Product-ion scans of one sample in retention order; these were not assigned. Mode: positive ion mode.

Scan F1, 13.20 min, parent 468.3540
mz 468.357 abund 1000; mz 186.067 abund 215; mz 305.289 abund 106; mz 160.077 abund 54; mz 237.109 abund 49

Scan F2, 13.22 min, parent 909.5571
mz 909.553 abund 1000; mz 468.359 abund 820; mz 469.369 abund 85; mz 653.318 abund 73; mz 660.371 abund 51; mz 193.083 abund 45; mz 659.382 abund 43; mz 216.189 abund 34; mz 520.975 abund 33; mz 188.074 abund 32

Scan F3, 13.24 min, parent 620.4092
mz 540.006 abund 1000; mz 477.990 abund 378; mz 558.017 abund 351; mz 475.995 abund 246; mz 393.973 abund 224; mz 455.987 abund 204; mz 415.974 abund 165; mz 413.977 abund 147; mz 331.955 abund 136; mz 541.010 abund 109
mz 351.959 abund 91; mz 289.944 abund 74; mz 457.989 abund 61; mz 353.958 abund 51; mz 290.928 abund 47; mz 395.970 abund 47; mz 478.987 abund 45; mz 329.959 abund 44; mz 333.949 abund 39; mz 291.939 abund 39
mz 373.961 abund 38; mz 391.976 abund 37; mz 411.982 abund 36; mz 269.937 abund 35; mz 125.991 abund 34; mz 287.947 abund 33; mz 309.952 abund 33; mz 311.949 abund 32

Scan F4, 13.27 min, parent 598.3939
mz 221.154 abund 1000; mz 165.092 abund 388; mz 203.144 abund 291; mz 181.123 abund 132; mz 183.118 abund 117; mz 287.200 abund 116; mz 299.197 abund 107; mz 440.294 abund 104; mz 247.171 abund 104; mz 157.104 abund 103
mz 340.239 abund 100; mz 222.158 abund 96; mz 147.080 abund 92; mz 119.085 abund 87; mz 145.102 abund 83; mz 365.242 abund 81; mz 143.084 abund 79; mz 151.076 abund 77; mz 171.118 abund 77; mz 187.148 abund 76
mz 352.241 abund 75; mz 133.100 abund 62; mz 159.118 abund 61; mz 598.397 abund 61; mz 427.284 abund 60; mz 235.147 abund 59; mz 137.095 abund 59; mz 234.161 abund 57

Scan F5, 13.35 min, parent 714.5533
mz 262.253 abund 1000; mz 263.259 abund 201; mz 250.256 abund 127; mz 280.262 abund 102; mz 516.482 abund 93; mz 233.226 abund 73; mz 534.502 abund 67; mz 517.484 abund 62; mz 272.258 abund 62; mz 535.504 abund 59
mz 310.315 abund 58; mz 245.228 abund 48; mz 696.563 abund 40; mz 184.070 abund 38; mz 281.266 abund 37; mz 696.530 abund 34; mz 601.519 abund 34; mz 337.290 abund 30; mz 697.547 abund 30; mz 312.258 abund 29
mz 518.495 abund 27; mz 147.121 abund 27; mz 264.274 abund 27; mz 504.482 abund 26; mz 123.116 abund 25; mz 363.201 abund 25; mz 414.297 abund 25; mz 417.279 abund 24

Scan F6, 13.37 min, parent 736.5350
mz 736.538 abund 1000; mz 611.444 abund 64; mz 184.075 abund 62; mz 717.514 abund 62; mz 610.446 abund 59; mz 592.433 abund 46; mz 718.535 abund 27; mz 329.244 abund 25; mz 151.074 abund 23; mz 135.118 abund 23
mz 107.084 abund 17; mz 203.049 abund 17; mz 593.417 abund 17

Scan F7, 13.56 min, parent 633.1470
mz 633.150 abund 1000; mz 357.069 abund 119; mz 301.056 abund 85; mz 356.070 abund 68; mz 285.009 abund 55; mz 286.010 abund 54; mz 223.062 abund 50; mz 358.075 abund 47; mz 299.062 abund 42; mz 355.071 abund 41
mz 225.049 abund 40; mz 361.026 abund 40; mz 287.008 abund 36; mz 300.061 abund 34; mz 167.056 abund 27; mz 362.035 abund 25; mz 227.040 abund 22; mz 224.067 abund 21; mz 288.004 abund 19; mz 359.052 abund 18
mz 228.044 abund 18; mz 149.035 abund 17; mz 359.026 abund 16; mz 360.031 abund 15; mz 282.051 abund 15; mz 631.477 abund 14; mz 226.063 abund 13; mz 373.087 abund 12

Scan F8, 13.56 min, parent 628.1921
mz 355.069 abund 1000; mz 299.062 abund 616; mz 223.064 abund 529; mz 285.008 abund 463; mz 225.043 abund 354; mz 359.029 abund 281; mz 356.071 abund 272; mz 357.070 abund 194; mz 300.059 abund 168; mz 281.051 abund 139
mz 371.098 abund 130; mz 286.013 abund 123; mz 266.999 abund 111; mz 207.032 abund 89; mz 360.029 abund 88; mz 341.017 abund 87; mz 167.054 abund 76; mz 297.082 abund 69; mz 224.063 abund 69; mz 429.085 abund 68
mz 149.045 abund 66; mz 301.059 abund 62; mz 361.025 abund 46; mz 358.071 abund 39; mz 373.081 abund 39; mz 226.045 abund 38; mz 227.040 abund 38; mz 372.104 abund 36

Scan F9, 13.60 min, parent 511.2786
mz 142.938 abund 1000; mz 256.263 abund 209; mz 283.261 abund 187; mz 257.268 abund 160; mz 370.358 abund 64; mz 201.002 abund 59; mz 79.058 abund 57; mz 102.092 abund 54; mz 399.784 abund 53; mz 279.128 abund 52
mz 109.103 abund 51

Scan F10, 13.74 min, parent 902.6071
mz 492.310 abund 1000; mz 493.314 abund 277; mz 339.269 abund 165; mz 357.278 abund 101; mz 510.321 abund 74; mz 321.254 abund 60; mz 494.317 abund 58; mz 866.607 abund 51; mz 340.272 abund 51; mz 884.606 abund 46
mz 215.180 abund 41; mz 848.593 abund 32; mz 492.236 abund 28; mz 229.154 abund 28; mz 337.261 abund 27; mz 227.178 abund 26; mz 358.285 abund 21; mz 410.218 abund 21; mz 383.205 abund 20

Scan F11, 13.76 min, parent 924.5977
mz 924.597 abund 1000; mz 922.013 abund 217; mz 923.003 abund 86; mz 533.302 abund 54; mz 532.282 abund 46; mz 677.978 abund 31

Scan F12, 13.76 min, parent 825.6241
mz 397.311 abund 1000; mz 357.276 abund 200; mz 398.321 abund 190; mz 822.602 abund 95; mz 184.076 abund 79; mz 251.130 abund 79; mz 233.181 abund 77; mz 287.195 abund 72; mz 386.176 abund 62; mz 399.328 abund 59
mz 289.216 abund 59; mz 416.318 abund 57; mz 297.081 abund 48; mz 269.142 abund 48; mz 311.198 abund 47; mz 397.445 abund 47; mz 654.368 abund 47

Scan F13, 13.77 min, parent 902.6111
mz 492.310 abund 1000; mz 493.314 abund 334; mz 339.268 abund 151; mz 357.280 abund 92; mz 510.320 abund 61; mz 494.319 abund 50; mz 321.257 abund 38; mz 340.272 abund 35; mz 358.281 abund 29; mz 866.594 abund 28
mz 848.580 abund 27; mz 215.176 abund 27; mz 885.613 abund 25; mz 236.092 abund 24; mz 849.585 abund 23; mz 867.605 abund 22

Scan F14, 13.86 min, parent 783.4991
mz 184.073 abund 1000; mz 783.503 abund 324; mz 185.077 abund 81; mz 519.295 abund 62; mz 505.277 abund 52; mz 124.998 abund 39; mz 357.278 abund 39; mz 146.976 abund 25; mz 506.280 abund 23; mz 291.210 abund 22
mz 186.083 abund 21; mz 189.131 abund 20

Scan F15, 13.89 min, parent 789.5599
mz 789.563 abund 1000; mz 184.072 abund 346; mz 185.073 abund 49; mz 416.288 abund 37; mz 357.279 abund 33; mz 415.274 abund 32; mz 397.275 abund 29; mz 362.309 abund 25; mz 104.108 abund 22; mz 213.046 abund 21
mz 358.288 abund 18

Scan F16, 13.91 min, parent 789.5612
mz 789.563 abund 1000; mz 184.073 abund 108; mz 415.279 abund 53; mz 397.272 abund 39; mz 416.289 abund 21; mz 358.284 abund 14; mz 357.275 abund 13; mz 398.273 abund 12; mz 359.288 abund 11; mz 786.625 abund 9

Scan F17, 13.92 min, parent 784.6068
mz 184.074 abund 1000; mz 357.279 abund 795; mz 358.280 abund 268; mz 339.267 abund 52; mz 185.077 abund 46; mz 275.201 abund 39; mz 221.154 abund 34; mz 713.555 abund 31; mz 195.144 abund 27; mz 243.210 abund 27
mz 248.174 abund 26; mz 217.196 abund 25; mz 345.163 abund 24; mz 782.551 abund 24; mz 561.355 abund 22; mz 340.274 abund 22; mz 179.071 abund 20; mz 201.165 abund 20

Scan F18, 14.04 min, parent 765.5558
mz 357.278 abund 1000; mz 358.282 abund 233; mz 355.262 abund 198; mz 356.264 abund 120; mz 337.253 abund 97; mz 373.270 abund 88; mz 309.246 abund 79; mz 335.260 abund 76; mz 339.270 abund 66; mz 167.103 abund 59
mz 184.075 abund 55; mz 147.115 abund 55; mz 247.167 abund 52; mz 321.256 abund 51; mz 195.137 abund 50; mz 221.145 abund 48; mz 765.553 abund 47; mz 201.162 abund 42; mz 121.099 abund 40; mz 374.272 abund 40
mz 175.151 abund 39; mz 261.228 abund 38; mz 173.135 abund 36; mz 135.116 abund 35; mz 177.090 abund 34; mz 319.249 abund 34; mz 225.167 abund 33; mz 91.039 abund 33

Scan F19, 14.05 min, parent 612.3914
mz 182.050 abund 1000; mz 612.392 abund 340; mz 250.114 abund 259; mz 556.335 abund 240; mz 544.334 abund 221; mz 194.050 abund 160; mz 196.065 abund 147; mz 545.337 abund 125; mz 557.334 abund 76; mz 183.049 abund 65
mz 251.111 abund 44; mz 557.279 abund 41; mz 162.904 abund 39; mz 133.103 abund 39; mz 173.132 abund 38; mz 496.315 abund 35; mz 514.322 abund 35; mz 109.099 abund 32; mz 279.230 abund 30; mz 303.268 abund 29
mz 175.148 abund 28; mz 558.318 abund 28; mz 197.111 abund 27; mz 221.120 abund 25; mz 187.029 abund 24; mz 546.333 abund 24

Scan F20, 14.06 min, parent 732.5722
mz 414.300 abund 1000; mz 339.266 abund 363; mz 415.301 abund 317; mz 184.072 abund 286; mz 321.257 abund 186; mz 357.276 abund 130; mz 414.256 abund 110; mz 215.181 abund 104; mz 201.160 abund 91; mz 217.194 abund 85
mz 109.097 abund 68; mz 158.086 abund 68; mz 177.163 abund 67; mz 161.130 abund 65; mz 713.499 abund 64; mz 227.169 abund 63; mz 175.150 abund 58; mz 715.524 abund 57; mz 322.251 abund 55; mz 229.161 abund 53
mz 311.093 abund 53; mz 313.273 abund 53; mz 345.246 abund 51; mz 241.191 abund 50; mz 243.216 abund 50; mz 225.159 abund 46; mz 340.266 abund 46; mz 135.115 abund 46

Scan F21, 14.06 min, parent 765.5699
mz 357.276 abund 1000; mz 309.244 abund 461; mz 355.264 abund 339; mz 335.259 abund 268; mz 358.283 abund 141; mz 356.268 abund 134; mz 275.198 abund 116; mz 175.149 abund 114; mz 339.265 abund 97; mz 569.453 abund 95
mz 587.456 abund 95; mz 184.076 abund 88; mz 570.455 abund 87; mz 337.269 abund 78; mz 235.204 abund 73; mz 261.223 abund 69; mz 135.115 abund 65; mz 149.135 abund 64; mz 373.266 abund 64; mz 311.246 abund 62
mz 163.146 abund 61; mz 153.096 abund 60; mz 307.152 abund 57; mz 215.183 abund 55; mz 236.147 abund 55; mz 221.155 abund 55; mz 185.131 abund 54; mz 189.158 abund 54

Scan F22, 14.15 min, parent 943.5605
mz 939.593 abund 1000; mz 940.594 abund 605; mz 313.274 abund 441; mz 335.258 abund 369; mz 809.470 abund 273; mz 941.593 abund 238; mz 810.474 abund 184; mz 163.148 abund 130; mz 811.468 abund 124; mz 337.142 abund 123
mz 683.358 abund 121; mz 261.219 abund 118; mz 682.357 abund 114; mz 938.595 abund 106; mz 660.377 abund 88; mz 409.182 abund 87; mz 497.310 abund 87; mz 411.195 abund 85; mz 571.215 abund 81; mz 573.474 abund 79
mz 332.158 abund 76; mz 410.192 abund 74; mz 336.257 abund 69; mz 661.372 abund 69; mz 573.248 abund 69; mz 531.246 abund 66; mz 127.042 abund 65; mz 659.367 abund 65

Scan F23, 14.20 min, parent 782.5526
mz 184.073 abund 1000; mz 464.284 abund 434; mz 465.284 abund 162; mz 339.267 abund 114; mz 185.077 abund 102; mz 337.269 abund 95; mz 208.066 abund 70; mz 780.549 abund 55; mz 362.301 abund 51; mz 201.163 abund 49
mz 184.032 abund 43; mz 175.144 abund 39; mz 321.252 abund 37; mz 209.074 abund 36; mz 597.482 abund 34; mz 338.285 abund 33; mz 126.027 abund 33; mz 195.002 abund 32; mz 225.171 abund 31; mz 335.257 abund 31
mz 243.181 abund 31; mz 189.165 abund 29; mz 297.249 abund 29; mz 330.168 abund 29; mz 465.162 abund 28; mz 133.066 abund 28; mz 354.173 abund 28; mz 149.132 abund 27

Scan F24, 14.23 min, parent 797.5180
mz 797.523 abund 1000; mz 519.293 abund 485; mz 184.072 abund 119; mz 520.297 abund 97; mz 497.321 abund 90; mz 193.087 abund 76; mz 267.118 abund 64; mz 514.280 abund 62; mz 335.250 abund 61; mz 368.296 abund 60
mz 357.289 abund 53; mz 519.237 abund 53; mz 313.283 abund 53; mz 367.172 abund 52; mz 93.073 abund 50; mz 212.112 abund 49; mz 386.313 abund 49; mz 291.119 abund 48

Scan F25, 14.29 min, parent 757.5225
mz 184.073 abund 1000; mz 335.257 abund 191; mz 261.221 abund 114; mz 147.116 abund 77; mz 173.136 abund 62; mz 303.224 abund 53; mz 93.069 abund 49; mz 131.084 abund 48; mz 133.102 abund 48; mz 336.253 abund 44
mz 369.247 abund 42; mz 757.521 abund 41; mz 121.101 abund 41; mz 149.134 abund 41; mz 157.101 abund 39; mz 109.065 abund 37; mz 185.079 abund 37; mz 145.100 abund 34; mz 123.042 abund 33; mz 325.223 abund 33
mz 135.116 abund 33; mz 161.130 abund 32; mz 105.069 abund 31; mz 755.562 abund 30; mz 121.065 abund 30; mz 313.216 abund 29; mz 159.115 abund 29; mz 461.288 abund 28

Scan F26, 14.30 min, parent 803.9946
mz 335.258 abund 1000; mz 497.309 abund 734; mz 336.264 abund 359; mz 261.222 abund 350; mz 335.150 abund 313; mz 800.525 abund 257; mz 409.185 abund 205; mz 109.103 abund 200; mz 571.241 abund 195; mz 498.311 abund 191
mz 332.153 abund 171; mz 337.148 abund 152; mz 333.153 abund 142; mz 225.041 abund 141; mz 187.147 abund 139; mz 279.085 abund 131; mz 479.202 abund 130; mz 801.515 abund 124; mz 147.113 abund 121; mz 337.263 abund 111
mz 411.190 abund 103; mz 313.089 abund 102; mz 243.212 abund 97; mz 521.300 abund 95; mz 410.192 abund 94; mz 184.075 abund 91; mz 520.297 abund 88; mz 341.105 abund 85

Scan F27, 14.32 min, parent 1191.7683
mz 497.310 abund 1000; mz 335.258 abund 470; mz 498.316 abund 347; mz 831.454 abund 212; mz 335.149 abund 194; mz 336.259 abund 163; mz 832.454 abund 126; mz 261.224 abund 101; mz 833.460 abund 82; mz 804.490 abund 80
mz 834.458 abund 78; mz 497.259 abund 74; mz 499.319 abund 73; mz 571.238 abund 64; mz 410.187 abund 56; mz 479.294 abund 55; mz 409.187 abund 55; mz 135.116 abund 51; mz 195.066 abund 51; mz 803.501 abund 48
mz 595.468 abund 45; mz 149.132 abund 45; mz 243.205 abund 44; mz 669.394 abund 44; mz 479.200 abund 39; mz 281.094 abund 38; mz 163.151 abund 38; mz 337.142 abund 37

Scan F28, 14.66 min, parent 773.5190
mz 773.516 abund 1000; mz 495.297 abund 100; mz 184.072 abund 69; mz 519.293 abund 48; mz 493.283 abund 39; mz 495.368 abund 39; mz 255.118 abund 35; mz 93.068 abund 34; mz 209.074 abund 33; mz 611.464 abund 33
mz 649.460 abund 32; mz 234.157 abund 31; mz 211.102 abund 30; mz 457.214 abund 30; mz 437.174 abund 29; mz 265.262 abund 28; mz 339.240 abund 28; mz 473.291 abund 27

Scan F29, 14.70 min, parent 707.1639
mz 707.169 abund 1000; mz 357.067 abund 152; mz 495.268 abund 132; mz 223.063 abund 114; mz 607.395 abund 111; mz 355.075 abund 97; mz 359.027 abund 96; mz 551.343 abund 95; mz 287.006 abund 93; mz 575.499 abund 83
mz 597.476 abund 79; mz 358.064 abund 75; mz 356.079 abund 74; mz 301.055 abund 71; mz 360.027 abund 67; mz 552.337 abund 65; mz 361.027 abund 62; mz 373.088 abund 60; mz 299.061 abund 56; mz 134.981 abund 55
mz 225.054 abund 55; mz 267.002 abund 54; mz 595.472 abund 54; mz 705.534 abund 53; mz 343.015 abund 52; mz 648.443 abund 51; mz 109.101 abund 48; mz 704.408 abund 48

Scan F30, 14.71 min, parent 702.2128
mz 355.071 abund 1000; mz 299.062 abund 546; mz 285.009 abund 508; mz 223.063 abund 470; mz 359.030 abund 356; mz 356.067 abund 296; mz 225.045 abund 243; mz 357.069 abund 234; mz 429.086 abund 230; mz 300.062 abund 196
mz 281.050 abund 164; mz 341.019 abund 139; mz 575.505 abund 128; mz 372.100 abund 125; mz 360.024 abund 118; mz 297.084 abund 116; mz 224.066 abund 110; mz 371.101 abund 106; mz 267.003 abund 106; mz 167.056 abund 105
mz 286.007 abund 87; mz 287.011 abund 85; mz 622.043 abund 82; mz 361.023 abund 75; mz 301.061 abund 70; mz 373.104 abund 70; mz 342.017 abund 62; mz 207.034 abund 60

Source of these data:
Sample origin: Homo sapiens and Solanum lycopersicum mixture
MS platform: maXis
Preparation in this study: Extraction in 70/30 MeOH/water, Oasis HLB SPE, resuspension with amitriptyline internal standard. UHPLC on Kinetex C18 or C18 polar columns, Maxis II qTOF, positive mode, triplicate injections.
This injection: material: mixture of human serum (NIST SRM 1950), human fecal extracts and tomato seedling extract; extract: 70/30 methanol/water, SPE Oasis HLB; serum percent: 40
Study: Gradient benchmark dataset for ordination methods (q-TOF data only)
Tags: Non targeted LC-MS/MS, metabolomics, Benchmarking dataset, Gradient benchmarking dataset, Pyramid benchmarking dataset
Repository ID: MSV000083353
